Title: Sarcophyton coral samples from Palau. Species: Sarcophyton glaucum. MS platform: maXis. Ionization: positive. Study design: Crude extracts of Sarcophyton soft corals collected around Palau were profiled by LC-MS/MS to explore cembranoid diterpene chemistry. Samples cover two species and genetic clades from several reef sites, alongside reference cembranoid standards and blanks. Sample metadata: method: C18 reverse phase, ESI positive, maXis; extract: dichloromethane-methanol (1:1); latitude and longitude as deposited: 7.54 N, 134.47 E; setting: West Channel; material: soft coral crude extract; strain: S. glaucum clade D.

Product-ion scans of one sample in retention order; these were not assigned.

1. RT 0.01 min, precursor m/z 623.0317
289.931:6% / 291.927:4% / 331.943:10% / 351.949:8% / 353.947:4% / 373.958:4% / 393.963:20% / 413.970:13% / 415.966:14% / 455.983:17% / 457.979:5% / 475.989:19% / 477.985:35% / 478.987:4% / 540.003:86% / 541.005:10% / 558.015:28% / 623.032:100%

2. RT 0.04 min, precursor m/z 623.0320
269.923:4% / 289.929:6% / 331.943:10% / 351.951:7% / 353.945:5% / 373.956:4% / 393.963:20% / 395.961:5% / 413.971:12% / 415.966:13% / 455.981:16% / 457.978:4% / 475.988:18% / 477.985:35% / 540.004:85% / 541.005:11% / 558.015:27% / 623.032:100%

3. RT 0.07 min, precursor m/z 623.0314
125.964:4% / 269.923:4% / 287.934:4% / 289.930:6% / 290.914:5% / 291.925:4% / 331.942:10% / 351.950:8% / 352.935:4% / 353.945:5% / 373.955:4% / 393.962:23% / 395.959:5% / 413.971:13% / 415.966:13% / 455.983:19% / 457.978:6% / 475.989:21% / 477.984:34% / 478.982:4% / 540.003:89% / 541.007:11% / 558.015:29% / 623.031:100%

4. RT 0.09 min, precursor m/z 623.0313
269.923:5% / 289.930:5% / 290.915:4% / 331.944:10% / 351.951:8% / 373.957:4% / 393.964:20% / 395.958:4% / 413.970:13% / 415.965:13% / 455.982:16% / 457.978:5% / 475.989:20% / 477.985:34% / 540.004:87% / 541.006:11% / 558.016:29% / 623.032:100%

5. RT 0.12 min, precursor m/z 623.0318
269.923:4% / 287.935:4% / 289.929:5% / 329.945:4% / 331.944:11% / 351.948:6% / 393.964:16% / 413.969:11% / 415.966:12% / 455.983:17% / 457.977:5% / 475.990:16% / 477.985:29% / 478.982:4% / 540.004:79% / 541.007:9% / 558.014:27% / 623.032:100%

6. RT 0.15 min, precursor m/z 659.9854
194.920:3% / 325.206:6% / 327.219:5% / 339.183:42% / 340.184:15% / 341.199:100% / 342.200:32% / 343.170:3% / 343.213:26% / 344.219:8% / 345.233:5% / 355.181:17% / 355.215:27% / 356.183:3% / 357.192:19% / 358.212:4% / 359.171:4% / 359.210:9% / 360.214:3% / 442.863:3% / 445.980:3% / 602.016:4% / 622.024:5%

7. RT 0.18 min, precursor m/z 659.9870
323.184:4% / 325.199:13% / 326.209:3% / 327.214:8% / 337.116:4% / 339.183:39% / 340.190:16% / 341.197:100% / 342.203:31% / 343.178:10% / 343.213:30% / 344.216:7% / 353.199:3% / 355.179:19% / 355.214:20% / 356.187:3% / 356.222:5% / 357.195:11% / 358.195:5% / 359.210:8% / 361.227:3% / 602.024:3% / 604.031:3%

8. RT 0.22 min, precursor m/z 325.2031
126.944:10% / 138.948:11% / 154.941:14% / 165.980:18% / 172.911:26% / 172.956:17% / 182.941:51% / 183.943:10% / 184.940:11% / 190.925:16% / 190.969:34% / 191.970:8% / 192.964:14% / 200.919:8% / 200.953:28% / 201.951:17% / 207.978:8% / 208.936:58% / 210.933:9% / 212.941:7% / 214.022:9% / 218.965:100% / 219.967:25% / 220.964:15% / 226.950:7% / 232.990:7% / 234.946:7% / 240.934:13% / 243.940:8% / 245.959:8% / 246.994:8% / 264.009:9% / 269.938:9% / 303.021:7% / 305.970:8% / 307.023:7%

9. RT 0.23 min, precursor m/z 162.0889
58.028:2% / 59.035:1% / 60.043:1% / 60.993:1% / 70.977:1% / 84.994:4% / 88.043:1% / 94.032:1% / 101.029:1% / 102.061:20% / 103.008:4% / 103.065:1% / 115.031:1% / 116.021:1% / 116.078:9% / 117.079:1% / 128.082:1% / 130.059:2% / 146.054:1% / 147.057:1% / 160.074:1% / 162.089:100%

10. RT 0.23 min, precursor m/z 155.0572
68.013:2% / 95.028:20% / 109.046:100% / 110.054:64% / 111.059:7% / 137.044:11% / 155.057:47%

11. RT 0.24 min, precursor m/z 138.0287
65.002:5% / 65.998:1% / 67.017:1% / 77.999:8% / 79.007:7% / 80.015:2% / 92.017:40% / 93.024:15% / 94.033:50% / 95.037:4% / 96.012:7% / 110.031:12% / 125.019:2% / 136.014:3% / 138.029:100%

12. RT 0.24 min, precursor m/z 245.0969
109.979:2% / 110.030:4% / 127.993:4% / 136.036:6% / 137.044:36% / 138.029:6% / 138.051:6% / 149.046:4% / 150.054:21% / 151.061:11% / 153.042:4% / 155.032:3% / 155.058:9% / 157.048:3% / 163.063:8% / 166.049:5% / 168.042:2% / 168.067:7% / 169.051:2% / 170.059:3% / 181.076:2% / 183.055:7% / 184.064:23% / 185.070:8% / 186.079:100% / 187.082:7% / 194.048:3% / 197.072:2% / 198.061:3% / 198.906:3% / 199.052:5% / 199.088:8% / 209.073:10% / 230.072:30% / 231.077:3% / 245.097:46%

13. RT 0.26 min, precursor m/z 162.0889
58.029:2% / 60.043:1% / 60.991:1% / 70.976:1% / 75.010:1% / 84.996:2% / 98.027:1% / 99.992:1% / 100.044:1% / 101.028:1% / 102.061:19% / 103.009:1% / 103.064:1% / 115.034:1% / 116.078:12% / 117.081:1% / 121.059:1% / 130.058:2% / 144.075:1% / 145.053:1% / 160.072:1% / 162.089:100%

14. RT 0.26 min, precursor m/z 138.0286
65.002:6% / 77.999:12% / 79.007:7% / 80.015:2% / 92.017:45% / 93.024:15% / 94.033:56% / 95.036:5% / 96.013:8% / 97.017:1% / 110.030:15% / 111.032:2% / 120.016:1% / 125.018:3% / 136.012:3% / 138.029:100%

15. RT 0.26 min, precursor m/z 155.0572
68.013:3% / 95.029:17% / 109.046:100% / 110.054:64% / 111.060:9% / 137.044:11% / 155.057:47%

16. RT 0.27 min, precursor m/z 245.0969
110.030:4% / 111.039:3% / 136.037:3% / 137.045:29% / 138.029:3% / 138.050:7% / 139.036:3% / 140.044:2% / 149.046:5% / 150.054:18% / 151.061:9% / 153.041:5% / 155.057:7% / 163.063:6% / 166.051:6% / 168.041:2% / 168.067:6% / 169.050:3% / 181.075:2% / 183.055:3% / 184.062:22% / 185.069:7% / 186.079:100% / 187.084:6% / 194.048:3% / 197.073:2% / 199.051:6% / 199.087:6% / 209.073:11% / 230.072:31% / 231.075:2% / 245.097:41%

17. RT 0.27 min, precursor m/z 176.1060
75.008:3% / 82.031:6% / 83.014:2% / 83.039:9% / 84.045:5% / 84.995:9% / 87.036:4% / 92.868:6% / 98.065:8% / 99.993:2% / 102.059:3% / 114.063:17% / 117.026:6% / 121.915:6% / 127.035:4% / 128.081:19% / 133.903:2% / 142.060:9% / 174.090:100% / 176.105:16%

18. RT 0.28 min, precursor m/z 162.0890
58.028:5% / 59.035:1% / 60.041:1% / 60.991:2% / 70.978:2% / 81.980:1% / 84.925:1% / 84.995:2% / 85.056:1% / 86.028:2% / 86.064:1% / 91.021:1% / 101.028:5% / 102.060:23% / 103.008:3% / 116.078:19% / 130.057:2% / 131.062:1% / 133.005:1% / 160.074:2% / 162.089:100%

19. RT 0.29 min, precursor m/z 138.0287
65.002:7% / 66.011:1% / 77.999:10% / 79.007:6% / 80.016:4% / 92.017:38% / 93.024:13% / 94.033:47% / 95.037:4% / 96.014:4% / 110.006:2% / 110.030:14% / 119.004:2% / 125.020:3% / 136.012:3% / 138.029:100%

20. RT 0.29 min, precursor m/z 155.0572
68.013:4% / 95.028:20% / 109.046:100% / 110.054:54% / 111.060:9% / 137.044:9% / 155.057:45%

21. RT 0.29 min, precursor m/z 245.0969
95.053:3% / 98.029:3% / 102.061:5% / 110.032:4% / 123.028:3% / 135.029:4% / 136.035:3% / 137.044:37% / 138.029:5% / 138.052:6% / 150.054:27% / 151.060:11% / 153.042:6% / 155.033:6% / 155.058:8% / 157.054:3% / 163.063:10% / 166.049:7% / 168.042:3% / 168.068:9% / 169.049:6% / 181.076:4% / 183.057:7% / 184.063:26% / 185.070:10% / 186.079:100% / 187.082:6% / 194.048:4% / 197.072:6% / 199.050:6% / 199.087:8% / 209.073:10% / 212.062:3% / 227.090:3% / 230.072:29% / 245.097:45%

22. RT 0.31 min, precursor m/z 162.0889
60.043:2% / 84.925:3% / 84.980:3% / 91.024:4% / 101.031:5% / 102.061:14% / 103.009:2% / 105.039:4% / 115.026:11% / 116.026:2% / 116.077:15% / 117.041:4% / 119.057:2% / 127.027:4% / 130.035:2% / 130.060:5% / 135.026:2% / 136.025:2% / 142.037:2% / 143.048:10% / 144.055:24% / 145.059:3% / 155.039:3% / 162.090:100%

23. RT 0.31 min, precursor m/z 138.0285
65.000:3% / 67.017:2% / 77.999:10% / 79.006:6% / 80.016:1% / 92.018:46% / 93.024:18% / 94.033:61% / 95.037:3% / 96.012:9% / 105.014:1% / 110.008:3% / 110.030:17% / 120.024:1% / 125.018:6% / 136.013:6% / 138.029:100%

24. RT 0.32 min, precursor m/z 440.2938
95.019:3% / 105.039:3% / 109.035:3% / 112.054:2% / 121.038:2% / 123.052:3% / 125.034:3% / 131.058:4% / 133.074:3% / 135.054:4% / 144.077:2% / 145.076:3% / 149.071:4% / 151.049:2% / 153.067:2% / 157.077:2% / 159.056:4% / 159.094:2% / 161.072:3% / 163.051:2% / 163.086:3% / 173.073:2% / 175.053:3% / 177.070:2% / 179.086:2% / 187.091:3% / 191.086:2% / 203.051:2% / 390.254:2% / 408.263:4% / 409.188:2% / 409.267:2% / 437.233:4% / 438.207:3% / 438.279:62% / 440.293:100%

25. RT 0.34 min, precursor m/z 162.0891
60.993:4% / 84.926:3% / 86.025:5% / 101.029:2% / 102.061:15% / 105.043:2% / 114.063:3% / 115.028:2% / 116.030:3% / 116.076:14% / 119.059:2% / 143.048:2% / 144.056:2% / 160.073:3% / 162.089:100%

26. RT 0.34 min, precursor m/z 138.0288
65.000:7% / 66.008:2% / 67.017:4% / 78.000:14% / 79.008:3% / 80.015:3% / 92.018:48% / 93.024:21% / 94.033:47% / 95.040:4% / 96.013:8% / 110.030:15% / 120.014:2% / 123.980:2% / 125.018:2% / 136.012:2% / 138.029:100%

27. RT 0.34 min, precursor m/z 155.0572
68.013:6% / 95.029:24% / 96.032:3% / 109.046:100% / 110.054:63% / 111.058:7% / 137.045:11% / 138.048:2% / 155.057:45%

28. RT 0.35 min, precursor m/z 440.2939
95.018:5% / 105.038:3% / 111.051:2% / 123.015:2% / 123.052:5% / 125.030:3% / 133.073:3% / 135.055:3% / 137.033:2% / 144.073:2% / 145.076:4% / 147.056:2% / 149.070:3% / 153.066:3% / 161.037:3% / 163.051:2% / 163.086:3% / 167.048:3% / 171.095:3% / 173.072:4% / 177.068:3% / 184.075:2% / 185.075:2% / 187.052:2% / 189.065:3% / 203.091:3% / 227.087:2% / 392.238:5% / 405.173:3% / 406.248:5% / 408.227:3% / 420.232:2% / 421.173:2% / 437.273:5% / 438.278:100% / 440.295:42%

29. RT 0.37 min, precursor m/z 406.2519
93.036:11% / 95.015:10% / 99.013:5% / 105.039:8% / 107.055:8% / 109.035:8% / 119.056:13% / 135.055:16% / 145.037:6% / 145.077:12% / 147.019:5% / 149.034:6% / 149.072:8% / 151.052:6% / 157.079:9% / 161.073:12% / 163.050:6% / 163.087:7% / 165.067:6% / 175.055:8% / 177.035:6% / 177.068:10% / 181.077:8% / 183.095:6% / 189.104:7% / 190.039:7% / 202.073:6% / 205.067:6% / 217.108:8% / 267.154:6% / 331.138:7% / 389.179:6% / 391.163:8% / 404.191:6% / 404.236:46% / 406.251:100%

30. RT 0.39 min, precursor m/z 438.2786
91.021:4% / 95.017:5% / 105.039:7% / 107.056:6% / 109.035:7% / 121.073:4% / 123.052:5% / 133.039:5% / 133.075:5% / 137.035:4% / 137.070:4% / 139.051:4% / 153.066:7% / 159.057:6% / 163.052:6% / 165.031:4% / 177.071:4% / 185.074:6% / 193.065:4% / 197.111:4% / 206.098:10% / 239.103:4% / 361.157:4% / 373.159:5% / 390.221:6% / 391.166:5% / 392.238:5% / 403.165:5% / 404.236:7% / 405.174:7% / 406.191:4% / 407.193:8% / 419.161:6% / 421.178:8% / 436.264:77% / 438.279:100%

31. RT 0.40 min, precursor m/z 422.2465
91.022:10% / 107.055:11% / 109.037:10% / 111.050:10% / 135.052:9% / 143.060:16% / 149.036:12% / 149.070:11% / 155.061:9% / 157.079:10% / 163.048:14% / 165.070:11% / 167.059:9% / 175.088:8% / 181.065:8% / 187.094:9% / 191.085:9% / 201.071:9% / 205.100:10% / 207.079:11% / 209.065:9% / 241.107:9% / 289.129:9% / 319.140:10% / 335.140:10% / 361.164:10% / 374.224:27% / 375.225:9% / 376.242:12% / 377.150:10% / 403.168:14% / 404.170:11% / 405.180:15% / 419.164:13% / 420.235:17% / 422.246:100%

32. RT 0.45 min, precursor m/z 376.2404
97.033:24% / 105.039:42% / 107.022:24% / 107.055:34% / 109.035:32% / 117.040:34% / 119.057:40% / 121.036:29% / 131.058:31% / 137.032:31% / 145.040:24% / 145.075:24% / 147.053:65% / 147.091:45% / 149.032:27% / 149.069:31% / 157.075:28% / 159.057:28% / 159.092:28% / 161.035:25% / 161.073:31% / 163.051:34% / 169.079:35% / 173.073:26% / 175.051:32% / 177.068:26% / 183.096:29% / 185.078:35% / 187.057:25% / 187.090:44% / 197.076:23% / 201.071:24% / 358.229:27% / 359.174:53% / 374.196:26% / 376.239:100%

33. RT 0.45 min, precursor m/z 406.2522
107.055:31% / 109.035:27% / 109.071:18% / 110.037:20% / 133.072:18% / 137.069:21% / 147.054:31% / 149.072:18% / 157.079:26% / 163.052:48% / 165.069:21% / 169.080:28% / 173.075:37% / 183.062:18% / 185.073:22% / 187.090:19% / 189.072:19% / 199.091:22% / 209.114:24% / 227.089:20% / 233.103:24% / 247.115:19% / 249.136:22% / 347.177:18% / 357.162:18% / 359.134:20% / 359.175:20% / 371.175:21% / 374.223:39% / 387.169:28% / 389.184:23% / 391.159:20% / 403.158:18% / 404.169:44% / 404.237:35% / 406.250:100%

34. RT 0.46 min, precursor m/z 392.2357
95.054:61% / 105.039:53% / 107.055:53% / 109.036:56% / 119.057:64% / 121.038:48% / 121.072:47% / 131.060:46% / 133.075:79% / 135.054:47% / 135.091:86% / 137.034:50% / 145.076:82% / 147.056:79% / 147.092:45% / 149.034:62% / 155.061:49% / 157.077:78% / 159.056:93% / 159.095:52% / 161.073:73% / 163.052:57% / 165.031:44% / 169.080:53% / 171.095:46% / 173.072:51% / 175.053:83% / 177.072:57% / 189.069:45% / 203.087:50% / 374.219:50% / 375.170:50% / 389.183:44% / 390.189:82% / 390.257:100% / 392.237:92%

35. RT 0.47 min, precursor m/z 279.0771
65.002:3% / 80.016:3% / 81.012:2% / 91.022:3% / 92.017:38% / 93.022:5% / 95.029:5% / 105.039:3% / 107.029:3% / 108.014:76% / 109.015:2% / 122.044:9% / 123.050:5% / 124.059:100% / 125.062:9% / 129.042:3% / 131.058:3% / 155.987:40% / 156.986:3% / 157.984:4% / 186.012:33% / 187.013:4% / 204.024:45% / 205.024:3% / 213.096:17% / 214.098:3% / 279.076:8%

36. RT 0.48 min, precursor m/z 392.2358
95.018:84% / 95.054:40% / 107.056:46% / 109.034:41% / 117.041:45% / 119.057:87% / 121.037:58% / 121.072:45% / 129.043:46% / 131.059:58% / 133.041:40% / 133.074:75% / 135.055:61% / 135.090:71% / 137.034:63% / 145.040:50% / 145.076:68% / 147.055:40% / 147.092:45% / 149.072:59% / 157.076:100% / 161.072:61% / 163.051:40% / 171.092:75% / 173.075:62% / 175.054:61% / 181.079:38% / 183.095:44% / 187.052:51% / 191.084:40% / 199.093:42% / 373.156:45% / 375.174:57% / 389.185:48% / 390.192:80% / 390.257:58%

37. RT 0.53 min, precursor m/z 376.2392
79.019:40% / 93.038:59% / 95.018:42% / 95.053:47% / 105.039:66% / 107.056:89% / 109.036:37% / 117.040:38% / 119.056:78% / 121.036:44% / 123.015:38% / 123.053:39% / 129.042:69% / 131.059:50% / 133.038:50% / 133.074:45% / 135.089:48% / 137.033:38% / 143.060:54% / 145.074:41% / 147.055:94% / 147.092:56% / 157.076:42% / 159.057:39% / 161.035:41% / 161.072:47% / 163.051:60% / 169.080:38% / 171.092:46% / 175.053:54% / 195.094:39% / 211.091:48% / 358.230:38% / 359.175:79% / 360.177:41% / 376.240:100%

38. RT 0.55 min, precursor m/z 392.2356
93.038:34% / 105.039:53% / 107.054:37% / 109.034:38% / 119.057:100% / 121.038:40% / 123.054:37% / 131.058:65% / 133.075:56% / 135.018:40% / 135.053:35% / 135.090:34% / 137.071:30% / 143.059:33% / 145.038:38% / 145.075:44% / 147.056:33% / 149.073:33% / 157.076:65% / 159.093:35% / 163.051:46% / 169.078:44% / 173.074:35% / 175.052:44% / 177.071:42% / 185.113:34% / 189.070:37% / 199.093:41% / 203.049:42% / 251.109:95% / 346.194:95% / 361.153:40% / 389.188:37% / 390.186:64% / 390.256:74% / 392.234:59%

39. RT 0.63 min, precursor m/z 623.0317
269.923:4% / 289.930:6% / 290.916:4% / 311.937:4% / 331.943:8% / 333.940:4% / 351.950:8% / 353.946:4% / 373.957:5% / 393.962:21% / 395.962:4% / 413.969:11% / 415.966:13% / 455.983:19% / 457.979:5% / 475.989:20% / 477.986:33% / 478.981:4% / 540.004:81% / 541.006:8% / 558.014:27% / 623.032:100%

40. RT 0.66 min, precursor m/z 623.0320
269.923:4% / 289.930:6% / 290.914:4% / 331.943:10% / 333.939:4% / 351.950:8% / 353.947:4% / 373.956:4% / 393.963:18% / 413.970:11% / 415.965:12% / 455.983:17% / 457.978:5% / 475.990:18% / 477.984:33% / 478.986:4% / 540.004:83% / 541.007:9% / 558.016:26% / 559.019:4% / 623.032:100%
